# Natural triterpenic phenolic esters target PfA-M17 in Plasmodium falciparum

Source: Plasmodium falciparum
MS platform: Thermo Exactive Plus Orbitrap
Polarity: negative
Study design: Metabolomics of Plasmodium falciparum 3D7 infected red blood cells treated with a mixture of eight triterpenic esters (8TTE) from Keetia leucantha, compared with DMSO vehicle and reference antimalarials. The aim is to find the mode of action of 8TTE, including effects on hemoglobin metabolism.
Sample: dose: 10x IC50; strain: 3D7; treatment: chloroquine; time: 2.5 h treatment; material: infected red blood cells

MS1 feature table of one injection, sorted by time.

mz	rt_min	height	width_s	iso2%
302.159	18.77	3.2e5	4	-
282.170	18.78	3.4e6	21	-
441.331	18.78	2.6e6	5	-
410.289	18.78	1.2e6	6	-
452.300	18.78	1.1e6	4	-
422.289	18.78	1.1e6	7	-
271.201	18.78	1.0e6	7	-
483.414	18.78	9.2e5	6	-
440.300	18.78	8.3e5	6	-
607.393	18.78	6.9e5	6	-
580.430	18.78	5.9e5	6	-
398.253	18.78	5.9e5	8	-
290.196	18.78	5.5e5	7	-
481.362	18.78	4.5e5	7	-
321.217	18.78	4.3e5	7	-
403.294	18.78	4.0e5	4	-
609.373	18.78	3.4e5	6	-
467.347	18.78	3.2e5	20	-
442.315	18.79	1.7e6	8	-
477.367	18.79	1.5e6	4	-
370.222	18.79	1.1e6	6	-
400.305	18.79	8.3e5	4	-
396.273	18.79	5.8e5	6	-
398.289	18.79	4.1e5	6	-
471.305	18.80	4.3e5	6	-
535.445	18.80	4.1e5	5	-
395.289	18.81	3.6e6	6	-
383.253	18.81	3.5e6	6	-
298.165	18.81	3.4e6	11	-
401.336	18.81	1.7e6	9	-
283.238	18.81	1.0e6	6	-
453.368	18.81	7.6e5	10	-
281.222	18.81	6.0e5	7	-
379.295	18.81	5.0e5	8	-
280.154	18.81	4.6e5	20	-
318.227	18.81	4.2e5	6	-
626.399	18.81	4.0e5	5	-
319.214	18.81	3.7e5	5	-
443.311	18.81	3.3e5	7	-
329.207	18.82	1.7e6	6	-
255.170	18.82	8.4e5	7	-
393.347	18.82	3.6e5	24	-
276.159	18.82	3.4e5	6	-
279.159	18.83	4.9e5	5	-
412.269	18.83	3.6e5	8	-
350.196	18.83	3.5e5	23	-
556.357	18.83	3.1e5	5	-
360.291	18.84	9.2e5	6	-
299.148	18.84	5.9e5	7	-
484.373	18.84	5.8e5	8	-
408.273	18.84	3.6e5	10	-
443.383	18.84	3.3e5	7	-
451.352	18.85	2.1e6	6	-
293.186	18.85	1.2e6	7	-
281.186	18.85	1.1e6	12	-
529.383	18.85	4.3e5	23	-
583.430	18.85	4.0e5	7	-
390.284	18.85	3.6e5	5	-
297.169	18.86	1.4e6	6	-
409.305	18.86	1.0e6	8	-
317.207	18.86	7.9e5	7	-
380.206	18.86	7.3e5	6	-
444.331	18.86	4.0e5	5	-
353.316	18.86	3.8e5	7	-
367.295	18.87	2.5e6	16	-
460.326	18.87	5.4e5	4	-
340.284	18.87	4.4e5	11	-
399.357	18.87	4.2e5	9	-
496.373	18.87	3.7e5	7	-
538.420	18.87	3.5e5	6	-
476.321	18.87	3.2e5	6	-
254.211	18.88	8.3e5	5	-
599.425	18.88	7.8e5	4	-
546.362	18.88	4.7e5	4	-
543.363	18.89	2.3e6	6	-
458.310	18.89	1.8e6	4	-
267.206	18.89	1.6e6	6	-
481.399	18.89	1.0e6	7	-
482.358	18.89	9.7e5	12	-
352.188	18.89	9.0e5	5	-
345.274	18.89	9.0e5	10	-
566.451	18.89	5.6e5	9	-
404.263	18.89	5.4e5	5	-
601.477	18.89	5.2e5	4	-
617.435	18.89	3.6e5	4	-
386.289	18.89	3.2e5	12	-
386.326	18.90	9.1e5	6	-
299.185	18.90	4.4e5	6	-
636.492	18.90	3.8e5	9	-
518.367	18.90	3.5e5	2	-
375.276	18.91	5.0e5	8	-
559.394	18.92	3.3e6	4	7
410.289	18.92	1.1e6	5	-
543.399	18.92	9.0e5	6	-
291.183	18.92	6.5e5	13	-
551.404	18.92	6.2e5	5	-
304.211	18.92	5.6e5	7	-
345.190	18.92	4.6e5	4	-
585.482	18.92	4.3e5	9	-
553.456	18.92	4.0e5	5	-
569.451	18.92	3.8e5	7	-
309.181	18.92	3.6e5	14	-
327.180	18.92	3.2e5	20	-
308.258	18.93	2.4e6	4	-
495.342	18.93	2.0e6	6	-
565.383	18.93	1.4e6	8	-
541.383	18.93	1.3e6	6	-
582.482	18.93	1.2e6	6	-
525.388	18.93	1.2e6	8	-
304.167	18.93	1.1e6	6	-
540.399	18.93	8.9e5	7	-
527.404	18.93	8.1e5	5	-
551.368	18.93	5.6e5	7	-
569.378	18.93	4.4e5	12	-
607.466	18.93	3.9e5	3	-
338.269	18.94	3.0e6	5	-
498.389	18.94	2.1e6	7	-
489.352	18.94	7.2e5	7	-
306.164	18.94	4.1e5	4	-
542.415	18.95	2.0e6	7	-
469.326	18.95	1.6e6	6	-
627.419	18.95	1.4e6	4	-
581.378	18.95	1.0e6	6	-
250.216	18.95	8.7e5	4	-
555.471	18.95	5.9e5	4	-
611.425	18.95	5.7e5	7	-
354.191	18.95	3.6e5	16	-
278.151	18.95	3.4e5	4	-
337.206	18.95	3.2e5	8	-
539.368	18.96	1.7e6	7	-
335.209	18.96	9.7e5	9	-
557.378	18.96	9.2e5	10	-
650.508	18.96	8.3e5	5	-
609.409	18.96	8.0e5	6	-
357.311	18.96	8.0e5	9	-
299.196	18.96	7.0e5	8	-
348.199	18.96	6.9e5	7	-
595.430	18.96	5.0e5	8	-
267.134	18.96	4.6e5	4	-
347.202	18.96	3.5e5	6	-
392.204	18.96	3.5e5	4	-
575.365	18.96	3.2e5	3	-
372.218	18.97	3.2e6	4	-
566.414	18.97	1.8e6	6	-
368.315	18.97	1.4e6	6	-
537.352	18.97	1.2e6	6	-
593.414	18.97	9.8e5	5	-
416.225	18.97	7.1e5	5	-
371.221	18.97	7.1e5	4	-
608.425	18.97	7.0e5	6	-
346.177	18.97	6.1e5	4	-
555.362	18.97	5.3e5	11	-
577.430	18.97	5.1e5	4	-
417.331	18.97	4.6e5	7	-
267.170	18.97	4.5e5	8	-
556.346	18.97	4.2e5	5	-
623.497	18.97	4.1e5	7	-
387.321	18.97	3.6e5	7	-
512.404	18.97	3.3e5	5	-
415.228	18.97	3.2e5	4	-
329.243	18.98	2.6e6	7	-
384.237	18.98	2.2e6	6	-
334.248	18.98	1.5e6	6	-
610.440	18.98	1.4e6	6	-
335.196	18.98	5.5e5	6	-
526.420	18.98	5.4e5	6	-
645.456	18.98	4.7e5	3	-
594.446	18.98	4.2e5	6	-
499.373	18.98	4.1e5	12	-
459.342	18.98	5.3e5	6	-
524.404	18.98	3.3e5	8	-
269.222	18.99	3.5e5	6	-
281.222	19.00	2.7e6	6	-
389.243	19.00	7.9e5	7	-
283.238	19.00	7.8e5	6	-
324.180	19.00	7.0e5	6	-
319.214	19.00	4.8e5	5	-
311.185	19.00	4.8e5	15	-
330.246	19.00	4.2e5	7	-
441.295	19.00	3.3e5	15	-
357.274	19.01	1.6e6	6	-
415.279	19.01	1.2e6	8	-
598.441	19.01	4.1e5	8	-
372.248	19.01	3.3e5	11	-
313.164	19.02	2.3e6	6	-
381.274	19.02	2.2e6	6	-
315.191	19.02	7.9e5	4	-
344.206	19.02	7.6e5	59	-
568.503	19.02	6.4e5	5	-
327.264	19.02	5.1e5	6	-
337.284	19.02	4.6e5	7	-
356.279	19.02	4.2e5	6	-
295.154	19.02	4.1e5	4	-
321.253	19.02	3.2e5	10	-
612.529	19.03	6.3e5	4	-
415.352	19.03	4.4e5	7	-
343.211	19.03	3.1e5	14	-
374.306	19.04	3.0e6	5	-
332.243	19.04	1.9e6	6	-
346.258	19.04	1.7e6	6	-
